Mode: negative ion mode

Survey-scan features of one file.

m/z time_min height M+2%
248.938 0.10 3.0e1 -
305.790 0.37 2.6e1 -
250.944 0.42 3.4e1 -
246.941 0.48 2.8e1 -
164.896 0.51 4.1e1 -
161.896 0.51 3.4e1 -
158.895 0.54 3.8e1 -
302.791 0.54 2.6e1 -
272.957 0.71 1.2e3 -
516.899 0.71 8.5e2 57
288.937 0.71 7.0e2 -
402.918 0.71 6.7e2 40
274.959 0.71 5.2e2 -
502.923 0.71 5.2e2 -
273.963 0.71 5.1e2 -
386.942 0.71 4.8e2 -
501.925 0.71 4.5e2 -
532.877 0.71 4.2e2 -
646.862 0.71 2.8e2 -
174.956 0.71 2.1e2 -
290.940 0.71 1.7e2 -
615.902 0.71 1.3e2 -
130.983 0.71 9.3e1 -
114.989 0.71 8.1e1 -
146.961 0.71 7.5e1 -
536.872 0.71 6.3e1 -
620.864 0.71 5.0e1 -
158.978 0.75 4.9e2 -
466.811 0.78 1.1e2 -
195.050 0.85 7.6e2 -
333.061 0.85 6.7e2 -
259.024 0.85 3.2e2 -
128.036 0.85 1.3e2 -
330.878 0.85 1.1e2 -
357.000 0.85 1.1e2 -
368.830 0.85 9.9e1 -
165.039 0.87 4.0e2 -
700.986 0.87 2.3e2 -
601.141 0.87 9.8e1 -
129.020 0.87 7.6e1 -
